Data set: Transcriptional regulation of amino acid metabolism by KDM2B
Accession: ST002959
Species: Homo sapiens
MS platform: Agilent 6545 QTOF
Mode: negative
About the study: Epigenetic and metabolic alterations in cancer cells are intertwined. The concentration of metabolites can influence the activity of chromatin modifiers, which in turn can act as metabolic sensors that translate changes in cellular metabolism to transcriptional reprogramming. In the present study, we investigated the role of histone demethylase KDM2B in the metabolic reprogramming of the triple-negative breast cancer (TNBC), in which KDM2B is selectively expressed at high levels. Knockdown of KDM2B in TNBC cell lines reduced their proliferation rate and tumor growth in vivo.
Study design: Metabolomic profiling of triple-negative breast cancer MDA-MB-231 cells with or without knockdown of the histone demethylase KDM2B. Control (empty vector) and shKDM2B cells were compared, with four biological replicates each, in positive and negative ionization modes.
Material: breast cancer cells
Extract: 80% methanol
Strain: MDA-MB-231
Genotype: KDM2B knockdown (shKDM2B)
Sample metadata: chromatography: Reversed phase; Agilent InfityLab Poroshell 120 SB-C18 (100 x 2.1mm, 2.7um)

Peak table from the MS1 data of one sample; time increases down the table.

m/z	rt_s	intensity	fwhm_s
579.0287	85	2.5e5	6
918.9995	85	2.2e5	3
299.0375	85	2.2e5	3
243.0274	85	1.9e5	3
573.9512	85	1.9e5	4
575.9515	85	1.8e5	4
621.8813	85	1.7e5	4
233.0779	85	1.6e5	4
498.9801	85	1.4e5	3
933.0182	85	1.4e5	3
158.0133	85	1.3e5	8
517.9693	85	1.3e5	3
290.0888	85	1.2e5	3
386.0169	85	1.2e5	3
132.0291	85	1.2e5	6
381.9998	85	1.1e5	3
627.9230	85	1.1e5	4
487.9880	85	1.0e5	3
211.0008	85	9.5e4	3
503.9592	85	8.9e4	13
713.4809	85	8.9e4	2
437.9627	85	8.6e4	3
456.0759	85	7.7e4	5
478.4874	85	7.5e4	3
336.0510	85	7.2e4	3
276.0923	85	6.9e4	5
556.9366	85	6.4e4	3
358.0217	85	6.3e4	3
391.9193	85	5.4e4	4
633.9090	85	4.4e4	3
631.9098	85	4.2e4	6
119.0337	85	3.1e5	6
647.9293	85	2.4e5	10
955.0009	85	2.3e5	3
175.0352	85	2.2e5	3
891.0312	85	1.5e5	3
287.9948	85	1.4e5	7
869.0483	85	1.3e5	3
976.9874	85	1.2e5	4
458.0123	85	1.1e5	5
